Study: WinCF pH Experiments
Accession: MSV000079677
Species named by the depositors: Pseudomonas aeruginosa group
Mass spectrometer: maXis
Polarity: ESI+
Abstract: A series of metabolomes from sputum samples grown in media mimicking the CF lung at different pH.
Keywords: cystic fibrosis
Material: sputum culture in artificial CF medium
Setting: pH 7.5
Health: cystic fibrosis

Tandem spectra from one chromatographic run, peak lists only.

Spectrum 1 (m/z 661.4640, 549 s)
136.0827 ... 11.0
165.1295 ... 9.5
209.0706 ... 9.5
227.2043 ... 11.8
255.2402 ... 11.0
284.8934 ... 11.8
323.2771 ... 11.2
344.1910 ... 12.0
348.3188 ... 10.8
545.4060 ... 9.5
562.3968 ... 9.5
591.5389 ... 9.5
657.5806 ... 9.5
661.4656 ... 100.0

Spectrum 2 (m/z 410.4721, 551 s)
124.0796 ... 7.2
125.0735 ... 9.9
167.1384 ... 7.3
184.0727 ... 14.1
186.2265 ... 8.0
220.1117 ... 8.0
242.2871 ... 12.1
264.2670 ... 10.6
312.3282 ... 6.7
317.1700 ... 6.9
318.2152 ... 8.2
341.2989 ... 10.5
408.3755 ... 7.2
410.4714 ... 100.0

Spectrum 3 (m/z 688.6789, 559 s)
99.0856 ... 13.2
132.1054 ... 14.1
133.0906 ... 23.9
151.0988 ... 29.5
184.0732 ... 17.4
229.1378 ... 15.2
286.3094 ... 100.0
287.3082 ... 19.4
305.1712 ... 16.1
329.1717 ... 13.0
381.3332 ... 40.0
382.3335 ... 18.5
425.3672 ... 19.2
544.4360 ... 13.2

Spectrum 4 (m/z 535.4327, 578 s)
134.9990 ... 18.8
282.3150 ... 84.0
286.3144 ... 55.3
397.3716 ... 18.5
472.3366 ... 24.1
473.3681 ... 54.8
474.3491 ... 28.9
474.4232 ... 24.6
475.4102 ... 70.1
476.4145 ... 39.3
520.5825 ... 49.8
532.5530 ... 25.6
533.3817 ... 48.7
535.4360 ... 100.0

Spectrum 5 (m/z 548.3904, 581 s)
282.2787 ... 10.9
283.2847 ... 7.7
300.2921 ... 6.4
307.1192 ... 8.4
322.1924 ... 7.1
346.3452 ... 7.2
363.1700 ... 100.0
363.2234 ... 16.3
364.1697 ... 31.0
365.2710 ... 6.9
419.2346 ... 32.7
420.2336 ... 15.5
475.2883 ... 15.1
510.5803 ... 7.2

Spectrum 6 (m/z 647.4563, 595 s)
109.1020 ... 14.4
149.0221 ... 15.0
183.2123 ... 17.7
264.2656 ... 19.0
277.2105 ... 24.0
282.2814 ... 13.3
333.2111 ... 15.0
379.2276 ... 14.4
467.8139 ... 14.2
587.4207 ... 23.7
587.4543 ... 26.6
589.5071 ... 16.1
645.4946 ... 13.9
647.4506 ... 100.0

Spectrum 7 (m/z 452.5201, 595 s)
121.0696 ... 6.4
121.0980 ... 6.1
123.1320 ... 6.0
140.9024 ... 5.4
187.0432 ... 6.7
228.2668 ... 7.1
242.2913 ... 7.2
254.2740 ... 6.6
296.3335 ... 6.3
303.8721 ... 9.3
404.3183 ... 5.6
408.4657 ... 6.2
423.3456 ... 10.0
452.5211 ... 100.0

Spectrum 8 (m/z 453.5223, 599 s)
109.0994 ... 19.3
151.1547 ... 23.2
153.1653 ... 26.7
161.1361 ... 21.4
167.1127 ... 19.7
187.0378 ... 26.7
189.1731 ... 29.5
214.1745 ... 23.9
230.0236 ... 24.6
254.2758 ... 21.7
299.1972 ... 21.7
395.4011 ... 22.8
421.4247 ... 19.3
453.5244 ... 100.0

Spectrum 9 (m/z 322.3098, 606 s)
93.0717 ... 7.6
97.0523 ... 10.5
97.1012 ... 9.1
107.0556 ... 7.9
123.1160 ... 9.0
146.0492 ... 10.6
197.1985 ... 7.6
225.8909 ... 8.5
235.1283 ... 7.3
266.1348 ... 8.1
267.1549 ... 8.2
270.1883 ... 10.6
320.1718 ... 7.6
322.3119 ... 100.0

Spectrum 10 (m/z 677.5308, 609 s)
151.0957 ... 10.2
173.0878 ... 9.8
271.3131 ... 9.6
286.3074 ... 11.2
435.3707 ... 12.6
461.4867 ... 9.9
491.4651 ... 13.2
567.3474 ... 10.2
615.4736 ... 19.7
617.4503 ... 12.7
617.5193 ... 11.0
619.5745 ... 9.8
675.4742 ... 77.3
677.5307 ... 100.0

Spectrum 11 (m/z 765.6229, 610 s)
128.1127 ... 8.1
164.0067 ... 25.5
177.1174 ... 8.7
184.0715 ... 100.0
185.0743 ... 20.8
257.1736 ... 15.0
339.2778 ... 11.9
477.3070 ... 18.0
491.4035 ... 8.3
538.5864 ... 11.9
572.7244 ... 7.7
762.6151 ... 8.1
763.5066 ... 10.3
763.5652 ... 15.9

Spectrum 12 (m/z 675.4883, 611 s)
113.1350 ... 21.0
124.0853 ... 31.4
166.1659 ... 22.0
167.1410 ... 21.0
195.1191 ... 33.0
257.1731 ... 68.9
258.1708 ... 24.9
308.3015 ... 21.0
389.2570 ... 35.6
405.1845 ... 22.0
457.4958 ... 29.4
616.4431 ... 27.8
672.6167 ... 23.3
675.4859 ... 100.0

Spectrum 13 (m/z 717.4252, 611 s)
151.1156 ... 8.7
184.0745 ... 10.3
193.1596 ... 8.9
239.1622 ... 7.8
241.1819 ... 8.6
257.1759 ... 82.0
345.2247 ... 10.2
389.2511 ... 15.5
433.2797 ... 34.0
433.3362 ... 9.1
497.2795 ... 100.0
498.2839 ... 31.4
499.2812 ... 11.4
717.4213 ... 26.9

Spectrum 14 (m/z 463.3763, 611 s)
97.0974 ... 79.1
109.0663 ... 100.0
122.0883 ... 64.0
124.0841 ... 93.0
181.0628 ... 82.6
195.1052 ... 79.1
209.1342 ... 68.6
214.2503 ... 60.4
240.2618 ... 82.6
254.2381 ... 60.4
279.1324 ... 62.8
308.2701 ... 60.4
461.3652 ... 62.8
461.4893 ... 75.6

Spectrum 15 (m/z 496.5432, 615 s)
240.2658 ... 6.4
244.2654 ... 6.5
254.2834 ... 17.4
256.2697 ... 5.5
258.2662 ... 5.9
259.2844 ... 4.8
268.2953 ... 15.2
272.2905 ... 5.1
282.3222 ... 7.2
296.3285 ... 5.1
478.5316 ... 12.8
494.4895 ... 4.7
494.5616 ... 7.3
496.5402 ... 100.0

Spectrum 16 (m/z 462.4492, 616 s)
107.0882 ... 88.6
109.0616 ... 68.4
137.0605 ... 87.3
142.1688 ... 64.6
155.1762 ... 89.9
179.1756 ... 65.9
182.8854 ... 64.6
196.2054 ... 100.0
242.2795 ... 74.7
275.1074 ... 65.9
335.1852 ... 64.6
338.3003 ... 67.1
359.2348 ... 67.1
401.3905 ... 87.3

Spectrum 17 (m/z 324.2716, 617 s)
99.0251 ... 10.3
100.0235 ... 11.3
107.9725 ... 9.8
112.0188 ... 7.9
115.0774 ... 15.9
135.1196 ... 12.8
143.0923 ... 9.8
168.0899 ... 11.6
178.1211 ... 9.1
196.1108 ... 11.1
238.1978 ... 9.1
282.3117 ... 9.6
286.3136 ... 8.2
324.2709 ... 100.0

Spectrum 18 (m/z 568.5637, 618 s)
142.1609 ... 39.0
156.1731 ... 19.1
170.1867 ... 21.2
282.3151 ... 100.0
283.3207 ... 21.4
284.3190 ... 30.6
311.2930 ... 21.4
312.3451 ... 21.6
396.4524 ... 20.3
410.4395 ... 24.2
424.4662 ... 20.7
426.4299 ... 26.9
452.4838 ... 19.1
522.5413 ... 20.1

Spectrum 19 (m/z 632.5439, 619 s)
149.1310 ... 6.1
151.0935 ... 6.5
167.1461 ... 8.8
239.1562 ... 8.7
241.1795 ... 6.2
257.1747 ... 100.0
258.1736 ... 23.2
301.1981 ... 8.0
345.2258 ... 40.9
346.2318 ... 18.7
373.2397 ... 5.3
509.4529 ... 8.2
629.4656 ... 15.3
630.4748 ... 10.3

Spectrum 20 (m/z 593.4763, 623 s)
127.1105 ... 5.0
127.1630 ... 5.5
145.1020 ... 5.5
269.0005 ... 5.1
278.2628 ... 5.3
286.3113 ... 6.3
492.5447 ... 5.9
531.4578 ... 9.0
531.4896 ... 5.2
590.4465 ... 7.9
590.6080 ... 5.0
591.4764 ... 12.9
591.7813 ... 5.9
593.4760 ... 100.0

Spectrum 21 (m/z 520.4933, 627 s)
99.1184 ... 58.1
111.1164 ... 71.4
113.1318 ... 98.2
117.0908 ... 83.1
127.1483 ... 67.9
149.0238 ... 56.2
197.2293 ... 56.2
254.2791 ... 65.2
264.2674 ... 66.9
265.2707 ... 56.2
282.3152 ... 60.7
479.4225 ... 100.0
480.4192 ... 75.0
504.5740 ... 62.5

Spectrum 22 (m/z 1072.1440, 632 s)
216.9220 ... 3.3
378.9765 ... 3.0
536.5754 ... 100.0
537.5764 ... 46.4
538.5873 ... 25.4
539.5931 ... 11.5

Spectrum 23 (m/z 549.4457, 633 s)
165.0164 ... 23.0
226.2524 ... 23.4
254.2840 ... 32.8
270.3078 ... 26.0
275.2816 ... 22.3
279.1406 ... 22.3
282.3128 ... 63.4
296.3383 ... 22.3
326.3055 ... 54.7
492.5372 ... 48.7
493.5675 ... 34.7
540.3506 ... 22.6
547.4189 ... 38.1
549.4520 ... 100.0

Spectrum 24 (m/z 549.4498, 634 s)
192.1012 ... 31.5
254.2868 ... 41.4
268.2999 ... 54.7
282.3178 ... 66.0
283.3252 ... 35.0
284.2896 ... 51.7
296.3224 ... 56.6
464.4990 ... 41.4
510.5626 ... 43.8
511.5566 ... 32.5
520.5900 ... 33.5
534.5693 ... 40.4
547.4863 ... 61.1
549.4474 ... 100.0

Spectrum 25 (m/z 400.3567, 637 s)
97.0248 ... 13.9
109.0972 ... 10.9
124.0927 ... 10.5
137.0935 ... 11.9
147.1165 ... 11.9
172.1321 ... 13.5
208.7717 ... 9.9
209.1481 ... 9.7
211.0093 ... 11.3
263.2315 ... 10.5
287.3377 ... 8.9
377.3387 ... 10.7
398.2396 ... 9.7
400.3558 ... 100.0

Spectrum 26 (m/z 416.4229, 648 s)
133.1036 ... 15.1
150.0520 ... 15.3
167.1872 ... 13.4
184.9726 ... 25.2
266.1748 ... 12.5
301.1810 ... 18.6
303.1470 ... 13.9
328.0123 ... 12.5
329.7823 ... 20.2
344.3057 ... 13.9
372.2557 ... 17.2
387.1794 ... 15.8
397.2372 ... 12.5
416.4251 ... 100.0

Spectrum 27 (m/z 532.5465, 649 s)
118.0717 ... 21.0
137.1239 ... 23.8
176.0717 ... 31.1
178.2200 ... 25.4
189.1649 ... 22.6
284.2898 ... 39.9
290.2905 ... 24.6
299.1628 ... 25.0
324.2932 ... 25.0
485.4431 ... 21.4
486.4904 ... 23.4
487.7319 ... 23.4
530.5414 ... 22.6
532.5413 ... 100.0

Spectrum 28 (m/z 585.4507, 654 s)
165.0916 ... 18.8
181.0871 ... 18.3
187.0693 ... 25.5
236.2488 ... 19.1
255.2187 ... 17.7
255.2822 ... 19.4
283.2695 ... 19.6
298.3069 ... 30.1
308.2878 ... 21.0
311.2916 ... 21.2
511.3763 ... 26.9
582.5884 ... 18.3
583.4932 ... 100.0
583.6097 ... 19.9

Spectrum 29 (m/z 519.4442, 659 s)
109.1017 ... 9.4
149.0605 ... 5.9
172.8087 ... 6.6
233.1184 ... 5.7
252.2723 ... 14.9
264.2697 ... 100.0
265.2732 ... 27.8
270.3192 ... 8.1
282.2808 ... 15.1
306.2425 ... 7.1
489.5034 ... 6.7
517.4293 ... 7.4
517.5524 ... 5.8
519.4448 ... 6.4

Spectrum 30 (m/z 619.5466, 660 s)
99.1253 ... 13.9
125.0178 ... 17.1
133.0836 ... 23.6
141.1584 ... 15.1
197.2179 ... 24.3
197.2402 ... 16.9
264.2720 ... 19.1
557.4615 ... 33.0
558.4530 ... 23.4
560.4968 ... 100.0
561.5063 ... 52.1
562.4984 ... 16.9
616.5846 ... 14.2
617.4935 ... 31.5

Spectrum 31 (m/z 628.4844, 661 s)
121.0945 ... 5.1
124.0922 ... 5.5
235.2062 ... 5.7
275.2715 ... 5.0
317.3237 ... 5.5
377.2981 ... 6.5
389.3545 ... 5.4
544.5212 ... 5.4
560.4943 ... 100.0
561.5045 ... 40.5
561.5860 ... 5.7
562.4967 ... 14.1
590.4917 ... 4.9
625.4138 ... 5.1

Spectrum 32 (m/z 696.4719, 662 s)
125.1283 ... 11.4
155.1312 ... 12.8
158.9698 ... 11.8
200.2067 ... 12.4
205.0536 ... 10.8
283.2717 ... 11.6
373.6698 ... 11.2
397.1830 ... 11.4
500.3378 ... 15.5
538.5910 ... 10.4
560.4930 ... 100.0
561.4968 ... 50.3
562.5062 ... 13.0
694.6583 ... 10.8

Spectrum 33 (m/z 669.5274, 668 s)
161.0225 ... 11.9
163.1483 ... 10.2
177.1309 ... 10.8
251.1192 ... 13.1
263.1607 ... 10.0
385.2727 ... 11.9
414.2489 ... 10.4
459.2907 ... 11.2
465.2612 ... 10.2
510.4265 ... 10.2
520.5123 ... 11.4
611.4825 ... 10.2
666.5468 ... 11.5
669.5244 ... 100.0

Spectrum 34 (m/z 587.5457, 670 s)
113.0669 ... 21.4
133.0833 ... 25.1
295.7507 ... 25.5
306.2788 ... 76.7
307.2741 ... 37.3
307.3141 ... 34.8
308.2918 ... 95.4
323.3033 ... 32.6
324.2026 ... 26.4
324.2984 ... 29.8
325.3170 ... 100.0
343.1804 ... 21.7
529.4515 ... 28.6
584.4938 ... 48.1

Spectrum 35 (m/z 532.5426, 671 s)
152.1158 ... 14.4
166.0957 ... 11.5
172.9590 ... 17.3
175.0409 ... 11.7
179.1383 ... 16.6
196.1243 ... 17.7
258.1211 ... 14.4
263.2432 ... 12.6
265.1721 ... 12.6
284.2862 ... 22.1
419.3397 ... 12.6
461.1562 ... 16.8
530.5232 ... 22.1
532.5438 ... 100.0

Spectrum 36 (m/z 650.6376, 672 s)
133.0911 ... 6.6
252.2639 ... 12.2
264.2675 ... 100.0
265.2684 ... 19.8
266.2627 ... 9.9
269.3081 ... 5.7
282.2766 ... 27.0
282.3116 ... 16.4
283.2833 ... 8.3
292.3006 ... 12.0
368.3833 ... 9.5
609.9897 ... 6.0
614.6125 ... 6.9
632.6309 ... 11.9

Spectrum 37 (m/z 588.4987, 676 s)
101.1166 ... 17.0
181.1301 ... 17.0
282.2902 ... 17.2
305.2901 ... 44.2
306.2814 ... 97.9
308.2947 ... 100.0
323.3048 ... 33.2
325.3220 ... 59.6
325.4012 ... 16.4
326.3114 ... 29.4
487.4305 ... 17.2
499.0630 ... 21.3
586.5529 ... 19.1
588.4966 ... 29.4

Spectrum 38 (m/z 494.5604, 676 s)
114.1457 ... 9.7
162.0559 ... 6.8
170.1948 ... 6.8
226.2457 ... 6.5
244.2651 ... 8.5
254.2845 ... 27.7
270.2701 ... 6.7
390.2754 ... 7.8
445.6804 ... 6.9
471.9439 ... 6.7
476.5150 ... 8.6
492.2957 ... 7.0
492.5570 ... 19.3
494.5637 ... 100.0

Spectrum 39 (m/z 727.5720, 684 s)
142.1698 ... 13.5
152.1539 ... 13.5
153.1682 ... 15.1
165.1583 ... 15.7
197.2188 ... 13.3
226.9505 ... 13.3
247.1480 ... 18.8
340.2944 ... 15.1
420.3167 ... 16.2
438.4641 ... 14.4
487.4875 ... 14.6
530.5260 ... 15.7
573.5743 ... 18.8
727.5769 ... 100.0

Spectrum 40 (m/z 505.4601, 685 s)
123.0835 ... 68.8
124.0868 ... 65.6
148.1184 ... 68.8
167.1083 ... 64.5
220.0538 ... 63.4
256.2564 ... 68.8
258.2784 ... 88.2
282.1805 ... 67.7
284.2907 ... 100.0
315.1886 ... 65.6
429.3802 ... 72.0
445.3133 ... 65.6
491.5388 ... 85.0
503.5500 ... 89.3

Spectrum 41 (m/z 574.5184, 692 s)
94.0643 ... 5.4
117.0570 ... 6.0
133.0824 ... 8.5
284.2671 ... 6.4
311.2990 ... 11.1
312.2990 ... 13.5
473.4412 ... 5.5
517.4542 ... 8.0
518.4694 ... 6.0
559.4714 ... 5.5
571.5478 ... 5.5
571.5796 ... 6.3
572.6096 ... 8.1
574.5208 ... 100.0

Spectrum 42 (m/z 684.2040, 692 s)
225.0413 ... 27.1
239.0920 ... 23.8
264.2697 ... 37.8
341.0210 ... 29.3
355.0729 ... 53.3
357.0624 ... 24.0
359.0299 ... 66.3
360.0246 ... 20.5
401.9820 ... 20.7
429.0909 ... 100.0
430.0959 ... 25.8
431.0892 ... 22.3
489.0588 ... 21.7
615.5062 ... 21.3

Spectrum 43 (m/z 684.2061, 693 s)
149.0504 ... 31.2
218.8114 ... 30.3
221.0836 ... 37.0
225.0418 ... 45.9
239.0959 ... 53.0
295.1077 ... 30.7
341.0214 ... 63.0
355.0713 ... 65.2
357.0749 ... 24.3
359.0294 ... 100.0
360.0336 ... 34.1
429.0915 ... 72.9
430.0919 ... 29.4
615.5024 ... 53.0

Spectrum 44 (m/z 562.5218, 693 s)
93.0704 ... 31.0
193.1510 ... 28.8
255.2384 ... 41.8
282.3131 ... 34.8
284.2986 ... 100.0
284.3487 ... 28.8
358.2292 ... 32.6
557.0020 ... 32.6
559.2561 ... 30.4
559.4058 ... 28.8
559.4630 ... 29.3
560.5035 ... 34.2
560.5919 ... 32.1
562.5215 ... 96.2

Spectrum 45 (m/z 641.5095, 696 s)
133.0847 ... 11.4
139.1465 ... 14.6
165.0523 ... 12.0
166.0984 ... 12.0
203.0890 ... 14.6
249.2255 ... 14.4
297.3455 ... 14.4
321.2171 ... 13.6
333.2408 ... 13.0
336.3286 ... 12.0
340.3579 ... 11.8
347.3427 ... 11.6
373.2634 ... 12.6
641.5100 ... 100.0

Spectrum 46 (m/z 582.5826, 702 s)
254.2856 ... 53.5
282.3185 ... 64.7
283.3248 ... 20.3
285.2426 ... 14.6
298.3100 ... 81.7
302.1450 ... 15.5
311.2968 ... 55.4
492.5486 ... 19.4
509.0414 ... 14.6
510.5643 ... 15.7
520.5772 ... 15.3
522.5997 ... 23.1
580.5371 ... 16.2
582.5821 ... 100.0

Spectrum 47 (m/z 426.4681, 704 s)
150.0694 ... 14.6
198.2222 ... 46.0
202.2132 ... 17.5
203.2218 ... 15.3
226.2527 ... 21.0
227.2529 ... 21.4
241.0763 ... 16.2
254.2865 ... 49.0
258.2816 ... 21.6
317.2981 ... 15.3
408.4585 ... 22.8
409.4636 ... 22.1
424.4468 ... 24.4
426.4698 ... 100.0

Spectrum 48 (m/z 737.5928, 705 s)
113.1309 ... 13.5
183.2173 ... 13.1
184.0766 ... 44.6
213.1087 ... 12.1
251.2774 ... 14.0
253.2780 ... 12.7
326.1293 ... 12.9
355.3556 ... 12.1
469.2241 ... 11.7
494.5599 ... 21.9
499.5111 ... 13.1
734.6068 ... 14.4
735.5660 ... 13.3
737.5944 ... 100.0

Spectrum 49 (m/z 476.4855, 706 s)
107.0517 ... 30.3
126.0788 ... 23.4
135.1186 ... 27.7
138.0970 ... 23.0
147.0777 ... 20.8
149.0582 ... 24.5
152.1150 ... 21.9
163.1137 ... 47.1
252.2371 ... 24.8
342.3298 ... 21.9
437.2798 ... 25.5
441.2417 ... 20.8
473.2992 ... 21.5
476.4885 ... 100.0

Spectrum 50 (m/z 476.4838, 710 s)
109.1246 ... 17.8
121.1043 ... 12.8
124.0821 ... 14.1
149.0631 ... 14.8
171.0262 ... 11.2
196.0814 ... 12.3
233.1157 ... 10.4
242.2816 ... 15.4
245.1209 ... 14.1
293.2110 ... 11.0
296.1594 ... 13.2
325.1609 ... 11.0
346.0238 ... 11.0
476.4845 ... 100.0

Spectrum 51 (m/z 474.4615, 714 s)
107.0674 ... 83.1
134.0448 ... 88.7
171.0118 ... 80.3
200.1422 ... 84.5
207.1226 ... 73.2
331.2079 ... 73.2
346.1541 ... 81.7
358.2326 ... 80.3
359.2115 ... 91.6
383.2563 ... 76.1
399.3176 ... 71.8
399.6791 ... 100.0
415.0563 ... 78.9
442.2853 ... 69.0

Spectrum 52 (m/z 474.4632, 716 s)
124.0856 ... 90.7
174.9967 ... 68.0
178.0178 ... 77.3
184.9802 ... 56.0
202.1669 ... 70.7
203.0667 ... 58.6
255.1349 ... 80.0
305.1151 ... 96.0
307.2298 ... 93.3
361.2648 ... 56.0
427.3651 ... 85.4
440.1529 ... 88.0
472.1239 ... 57.3
474.4683 ... 100.0

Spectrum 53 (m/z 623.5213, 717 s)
115.0861 ... 11.2
137.1376 ... 11.0
145.1040 ... 11.3
149.1351 ... 11.0
171.1449 ... 11.2
172.0745 ... 12.4
183.1734 ... 11.2
199.1654 ... 10.6
265.2525 ... 11.7
365.3000 ... 13.2
464.5147 ... 12.0
539.9921 ... 10.6
620.5251 ... 10.8
623.5203 ... 100.0

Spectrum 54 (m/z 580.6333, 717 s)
123.1180 ... 12.5
132.1020 ... 11.8
254.2823 ... 29.2
255.2941 ... 32.3
256.2916 ... 13.5
282.3141 ... 100.0
283.3176 ... 21.7
299.3341 ... 14.5
311.2916 ... 23.1
349.3802 ... 12.8
452.4751 ... 25.0
492.5487 ... 23.6
520.5737 ... 41.2
521.5801 ... 24.8

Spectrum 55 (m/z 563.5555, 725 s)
252.2735 ... 16.9
264.2711 ... 100.0
265.2754 ... 16.2
281.2990 ... 19.8
282.2810 ... 88.9
282.3182 ... 11.1
283.2908 ... 18.7
284.2962 ... 45.8
285.2963 ... 15.0
299.3076 ... 23.2
307.3078 ... 19.3
308.2981 ... 43.9
309.3064 ... 16.7
325.3226 ... 16.5

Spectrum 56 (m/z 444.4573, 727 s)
124.0858 ... 12.8
142.1594 ... 8.9
167.9998 ... 10.8
177.0960 ... 10.7
188.0914 ... 12.4
288.1160 ... 10.7
383.7049 ... 10.5
396.1512 ... 13.6
401.3031 ... 10.1
402.3311 ... 9.3
427.3116 ... 9.7
441.3714 ... 9.7
442.3867 ... 11.8
444.4568 ... 100.0

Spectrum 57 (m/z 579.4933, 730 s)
135.1152 ... 7.6
193.0085 ... 8.2
227.1980 ... 8.0
254.2830 ... 35.3
282.3155 ... 28.1
298.3150 ... 9.5
479.2951 ... 9.9
492.5475 ... 18.6
493.5523 ... 8.9
520.5877 ... 15.6
521.5735 ... 8.1
538.5917 ... 8.1
539.5895 ... 16.4
579.4940 ... 100.0

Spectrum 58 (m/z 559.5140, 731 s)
124.0882 ... 7.8
150.1200 ... 7.9
244.1716 ... 8.4
281.2946 ... 7.9
282.2746 ... 15.9
301.1460 ... 9.6
325.3114 ... 7.8
369.0635 ... 10.5
385.2568 ... 7.8
465.2779 ... 8.3
500.4204 ... 8.4
555.0620 ... 8.6
556.5752 ... 10.6
559.5203 ... 100.0

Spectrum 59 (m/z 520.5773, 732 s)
137.1307 ... 64.1
152.0919 ... 43.1
167.1432 ... 32.8
244.2648 ... 30.8
250.1528 ... 31.3
254.2915 ... 72.3
264.2709 ... 52.3
268.3028 ... 55.4
270.2784 ... 43.1
389.4702 ... 36.4
502.5019 ... 44.1
506.5635 ... 32.3
518.5389 ... 49.2
520.5710 ... 100.0

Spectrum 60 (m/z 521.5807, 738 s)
96.0856 ... 13.2
111.1125 ... 14.2
125.0983 ... 13.6
157.1196 ... 13.0
184.9758 ... 13.0
254.2856 ... 32.4
264.2758 ... 27.9
268.2978 ... 28.5
272.2932 ... 21.5
282.3147 ... 100.0
492.5431 ... 20.2
493.5406 ... 13.6
519.5463 ... 16.6
521.5817 ... 46.8

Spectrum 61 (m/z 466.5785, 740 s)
138.9292 ... 73.5
154.9924 ... 86.8
163.0259 ... 100.0
185.1443 ... 94.1
207.1557 ... 85.3
216.9599 ... 86.8
242.2906 ... 82.4
243.2136 ... 76.5
251.2086 ... 86.8
271.3263 ... 70.6
276.2834 ... 69.1
284.3413 ... 70.6
299.1717 ... 92.6
464.3494 ... 79.4

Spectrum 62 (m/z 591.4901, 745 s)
124.0786 ... 17.1
132.0977 ... 16.3
201.8890 ... 19.1
261.1183 ... 15.5
284.3012 ... 23.2
306.2831 ... 26.7
308.2937 ... 84.7
309.2978 ... 36.6
325.3177 ... 43.5
371.2486 ... 20.6
471.3358 ... 15.8
589.5241 ... 16.0
589.6001 ... 18.6
591.4855 ... 100.0

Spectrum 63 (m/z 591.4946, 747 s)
221.8959 ... 14.8
256.2538 ... 11.4
270.2726 ... 16.4
282.3107 ... 10.5
284.2908 ... 20.9
307.3103 ... 19.7
308.2960 ... 75.3
308.3387 ... 11.2
309.2958 ... 18.6
319.1368 ... 10.3
325.3178 ... 19.1
588.5278 ... 11.7
589.5336 ... 11.0
591.4944 ... 100.0

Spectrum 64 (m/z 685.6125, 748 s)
113.1159 ... 14.9
117.1085 ... 15.6
124.1070 ... 14.9
205.1463 ... 12.7
255.2770 ... 12.0
264.3157 ... 13.0
311.3309 ... 12.5
335.3628 ... 12.0
402.4080 ... 12.0
617.6168 ... 100.0
620.6292 ... 14.4
665.7253 ... 14.4
683.0553 ... 13.9
683.6321 ... 13.0

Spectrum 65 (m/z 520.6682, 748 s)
124.1060 ... 14.6
166.1886 ... 17.1
252.3167 ... 14.9
264.3130 ... 32.3
267.3072 ... 14.4
270.3275 ... 16.4
282.3234 ... 22.4
316.2645 ... 17.6
399.3432 ... 13.9
422.3284 ... 14.1
482.7645 ... 15.1
483.4330 ... 15.6
518.6216 ... 19.7
520.6714 ... 100.0

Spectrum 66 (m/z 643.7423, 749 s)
124.1297 ... 11.4
132.1496 ... 11.4
177.1688 ... 13.7
219.0036 ... 11.6
319.3506 ... 13.0
331.2947 ... 13.7
368.2936 ... 12.6
487.6727 ... 14.1
503.6528 ... 11.6
575.4935 ... 10.7
585.6709 ... 12.8
626.8002 ... 14.3
640.5628 ... 10.7
643.7396 ... 100.0

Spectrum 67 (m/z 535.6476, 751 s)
203.1826 ... 13.5
260.2661 ... 15.0
388.2547 ... 13.5
489.5060 ... 15.2
491.4037 ... 13.8
493.7599 ... 15.4
520.7554 ... 100.0
521.7489 ... 25.9
532.3773 ... 14.7
532.5975 ... 13.8
532.7239 ... 20.1
533.7653 ... 16.4
534.0437 ... 14.0
535.6483 ... 26.6

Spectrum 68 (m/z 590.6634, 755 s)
122.1102 ... 8.2
125.1082 ... 9.3
171.0405 ... 8.7
177.1385 ... 8.7
211.1305 ... 9.4
247.2467 ... 8.0
273.0861 ... 8.2
306.3350 ... 12.0
307.3585 ... 17.5
308.3430 ... 100.0
309.3447 ... 20.7
325.3741 ... 15.5
326.3835 ... 12.5
590.6633 ... 24.4

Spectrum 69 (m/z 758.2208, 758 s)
149.0434 ... 20.6
167.0545 ... 21.2
184.0722 ... 100.0
239.0927 ... 19.1
240.0988 ... 18.9
281.0559 ... 41.2
299.0584 ... 87.5
355.0680 ... 32.4
359.0234 ... 39.7
360.0221 ... 20.6
361.0235 ... 21.8
415.0309 ... 46.8
429.0901 ... 24.5
504.1051 ... 28.9

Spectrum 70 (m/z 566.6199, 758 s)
162.0505 ... 16.4
254.2798 ... 18.5
265.2779 ... 16.4
268.3047 ... 18.8
282.3146 ... 100.0
283.3168 ... 26.8
284.2930 ... 19.0
286.3140 ... 17.1
296.3427 ... 18.3
466.0711 ... 18.3
478.5389 ... 20.9
510.5664 ... 36.6
521.5920 ... 16.6
564.6055 ... 24.2

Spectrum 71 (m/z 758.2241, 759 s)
149.0447 ... 19.4
184.0728 ... 88.0
225.0448 ... 21.2
239.0957 ... 22.6
299.0637 ... 100.0
300.0602 ... 39.0
355.0677 ... 39.8
357.0667 ... 20.6
359.0241 ... 34.0
360.0364 ... 19.4
415.0407 ... 46.2
429.0889 ... 46.0
503.1115 ... 45.6
755.4418 ... 30.4

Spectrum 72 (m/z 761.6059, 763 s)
140.0773 ... 11.3
184.0745 ... 100.0
185.0822 ... 17.7
299.0559 ... 13.1
300.0646 ... 13.1
309.2937 ... 10.6
315.1840 ... 11.6
359.0318 ... 10.9
494.5637 ... 11.1
643.5454 ... 15.9
645.7034 ... 10.3
657.4291 ... 11.1
759.6924 ... 14.2
761.6024 ... 20.5

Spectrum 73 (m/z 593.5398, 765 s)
126.0938 ... 35.3
165.1578 ... 35.9
190.1038 ... 53.5
228.2364 ... 32.4
261.1558 ... 40.0
264.2714 ... 33.5
270.2767 ... 32.9
280.3025 ... 32.9
282.3114 ... 46.5
313.2794 ... 46.5
429.9222 ... 33.5
492.5457 ... 71.8
552.5837 ... 32.4
593.5334 ... 100.0

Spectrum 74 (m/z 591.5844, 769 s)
124.1094 ... 39.1
133.1077 ... 32.9
193.0382 ... 40.4
225.8296 ... 31.7
256.1342 ... 35.4
256.3029 ... 41.6
265.3141 ... 37.3
325.2559 ... 37.3
336.3117 ... 33.5
443.3797 ... 32.9
562.3127 ... 42.2
589.5212 ... 36.6
589.6288 ... 32.9
591.5845 ... 100.0

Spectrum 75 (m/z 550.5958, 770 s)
226.2499 ... 14.1
242.3009 ... 11.0
254.2876 ... 32.3
270.3186 ... 15.2
282.3187 ... 24.8
283.3228 ... 19.7
285.2994 ... 8.8
464.5198 ... 9.9
493.9973 ... 8.8
510.5656 ... 15.6
511.5727 ... 12.3
520.5858 ... 10.1
532.5511 ... 11.2
550.5948 ... 100.0

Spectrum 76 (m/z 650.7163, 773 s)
124.0886 ... 12.7
197.9337 ... 15.8
252.2637 ... 13.0
264.2692 ... 23.1
265.2743 ... 24.2
282.2855 ... 20.7
282.3126 ... 100.0
283.2892 ... 24.4
283.3196 ... 28.8
285.2263 ... 13.6
353.3646 ... 12.7
355.3927 ... 14.7
522.5882 ... 27.5
650.7107 ... 14.9

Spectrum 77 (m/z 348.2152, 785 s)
120.9858 ... 10.9
122.0705 ... 9.9
133.0645 ... 10.4
136.0853 ... 12.2
148.0874 ... 79.2
149.0877 ... 9.6
173.0828 ... 9.5
189.1128 ... 13.5
207.1379 ... 13.1
230.1394 ... 100.0
231.1422 ... 32.4
248.1516 ... 18.4
249.1681 ... 11.4
293.1523 ... 9.9

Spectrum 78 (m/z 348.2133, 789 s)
124.0877 ... 5.6
148.0871 ... 39.5
149.1134 ... 7.5
165.1141 ... 6.6
191.0985 ... 8.3
206.1442 ... 10.9
207.1149 ... 7.2
207.1375 ... 5.7
214.0026 ... 6.8
230.1395 ... 100.0
230.1836 ... 5.9
231.1412 ... 22.6
272.1159 ... 5.7
288.1401 ... 5.7

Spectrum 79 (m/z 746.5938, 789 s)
89.8608 ... 4.9
168.0645 ... 5.2
182.9638 ... 5.0
184.0734 ... 100.0
185.0750 ... 14.2
186.0851 ... 4.7
226.9517 ... 7.9
338.2791 ... 5.6
339.2925 ... 10.2
563.5331 ... 5.2
603.5302 ... 5.6
605.5416 ... 19.4
606.5688 ... 6.8
607.5435 ... 5.7

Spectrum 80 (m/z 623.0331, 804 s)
140.0135 ... 45.9
202.8916 ... 36.1
221.1450 ... 41.5
279.1187 ... 32.2
289.9314 ... 29.5
359.2359 ... 31.2
380.9173 ... 34.4
393.9681 ... 32.2
442.7977 ... 29.0
498.8924 ... 42.6
534.3263 ... 38.2
540.0012 ... 100.0
542.9856 ... 30.0
623.0251 ... 89.1

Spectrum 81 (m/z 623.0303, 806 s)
114.9412 ... 21.2
184.0274 ... 22.6
214.9109 ... 21.5
267.9286 ... 20.1
444.2417 ... 21.9
448.8665 ... 26.2
470.7782 ... 20.1
474.3128 ... 20.5
476.2932 ... 29.7
478.0170 ... 23.3
498.8788 ... 20.1
540.0081 ... 48.1
571.7881 ... 23.0
623.0276 ... 100.0
